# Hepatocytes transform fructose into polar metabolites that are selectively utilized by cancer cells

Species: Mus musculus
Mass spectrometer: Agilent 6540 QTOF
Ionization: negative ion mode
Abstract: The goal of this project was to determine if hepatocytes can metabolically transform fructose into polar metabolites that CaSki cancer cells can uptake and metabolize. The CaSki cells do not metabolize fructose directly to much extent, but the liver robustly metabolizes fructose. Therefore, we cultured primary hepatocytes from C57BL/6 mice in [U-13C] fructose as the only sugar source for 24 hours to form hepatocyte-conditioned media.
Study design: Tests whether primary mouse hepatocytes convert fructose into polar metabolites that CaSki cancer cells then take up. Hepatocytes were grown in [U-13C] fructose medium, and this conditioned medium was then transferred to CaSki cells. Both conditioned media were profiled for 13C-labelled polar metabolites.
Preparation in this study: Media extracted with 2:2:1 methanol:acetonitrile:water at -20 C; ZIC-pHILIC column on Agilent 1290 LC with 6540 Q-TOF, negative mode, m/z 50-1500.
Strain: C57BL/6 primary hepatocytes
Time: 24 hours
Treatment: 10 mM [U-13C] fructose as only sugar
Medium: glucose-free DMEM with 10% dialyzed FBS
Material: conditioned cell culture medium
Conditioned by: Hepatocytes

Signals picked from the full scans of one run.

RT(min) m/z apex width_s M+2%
4.90 160.952 2.6e4 103 -
4.91 162.954 2.8e3 116 -
4.91 72.970 2.8e3 107 -
4.98 284.271 2.3e3 51 -
5.00 348.873 6.1e3 18 -
5.00 151.000 2.8e3 71 -
5.01 346.875 7.3e3 22 -
5.03 123.904 4.4e3 28 -
5.03 125.902 3.5e3 30 -
5.13 118.957 6.1e3 66 -
5.13 156.910 2.4e3 27 -
5.18 169.837 3.5e3 33 -
5.21 167.839 2.2e3 31 -
5.23 203.086 2.9e4 21 -
5.26 74.963 6.0e3 46 -
5.26 136.868 4.8e3 9 -
5.30 221.056 1.7e4 20 -
5.31 130.961 9.0e3 22 -
5.31 241.057 2.4e3 23 -
5.31 256.064 2.3e3 24 -
5.35 223.053 5.9e3 23 -
5.40 134.891 7.6e3 23 -
5.40 735.589 2.9e3 26 55
5.40 136.888 2.7e3 9 -
5.41 134.867 1.2e4 22 -
5.41 239.063 5.2e3 27 -
5.45 246.068 3.2e3 6 -
5.45 417.185 2.7e3 32 -
5.48 278.059 7.0e3 14 -
5.48 314.910 2.9e3 25 -
5.48 330.161 2.6e3 26 -
5.48 434.898 2.5e3 16 -
5.50 217.035 2.5e3 29 -
5.50 195.045 2.1e3 28 -
5.51 330.923 1.9e4 52 44
5.51 329.926 5.1e3 56 -
5.53 134.870 1.2e4 50 -
5.53 243.066 5.5e3 12 -
5.53 136.868 5.3e3 66 -
5.53 244.098 2.7e3 20 -
5.55 136.864 4.9e3 20 -
5.60 132.870 1.2e4 90 -
5.66 168.860 3.8e3 74 -
5.68 166.864 2.9e3 72 -
5.96 272.068 2.7e3 19 -
6.00 271.063 2.2e3 22 -
6.03 274.074 4.1e3 19 -
6.05 288.914 2.9e3 19 -
6.08 208.938 3.9e4 33 -
6.08 92.930 2.3e4 66 -
6.08 132.953 4.8e3 76 -
6.08 251.949 2.9e3 60 -
6.10 94.926 2.0e4 61 -
6.10 210.935 1.7e4 33 -
6.10 174.962 9.0e3 54 21
6.10 72.944 6.0e3 37 -
6.10 286.916 5.2e3 32 -
6.10 209.937 4.8e3 31 -
6.10 96.923 4.0e3 59 -
6.10 152.886 2.4e3 57 -
6.10 150.890 2.2e3 54 -
6.11 252.945 9.1e3 62 -
6.11 312.912 6.7e3 36 -
6.11 246.064 5.8e3 61 -
6.11 253.945 2.3e3 37 -
6.11 234.933 2.2e3 44 -
6.13 70.947 8.5e3 34 -
6.13 198.957 2.5e3 58 -
6.15 129.002 7.2e3 28 -
6.15 130.995 6.4e3 35 -
6.16 134.890 6.5e3 15 -
6.16 254.943 4.3e3 63 -
6.16 182.837 3.2e3 61 -
6.18 329.157 1.1e4 35 -
6.20 417.185 3.2e3 28 -
6.20 136.888 2.6e3 14 -
6.23 215.037 7.6e3 30 -
6.23 217.036 3.4e3 28 -
6.25 331.154 5.0e3 32 -
6.28 154.049 7.8e3 20 -
6.28 220.072 2.8e3 18 -
6.30 116.073 5.4e4 19 -
6.30 97.975 5.4e3 70 -
6.30 112.898 4.9e3 60 -
6.30 735.590 2.4e3 29 -
6.31 98.968 1.2e5 73 -
6.31 273.098 2.0e3 9 -
6.33 152.051 2.0e4 19 -
6.33 110.900 2.0e4 59 -
6.33 189.045 3.7e3 17 -
6.33 244.100 3.6e3 34 -
6.33 190.050 3.1e3 17 -
6.35 192.056 5.1e3 17 -
6.35 352.014 2.6e3 19 -
6.35 162.080 2.5e3 27 -
6.36 54.977 1.6e4 74 -
6.36 187.041 4.0e3 17 -
6.36 330.161 3.0e3 31 -
6.38 52.980 3.8e4 72 -
6.40 108.903 2.7e4 57 -
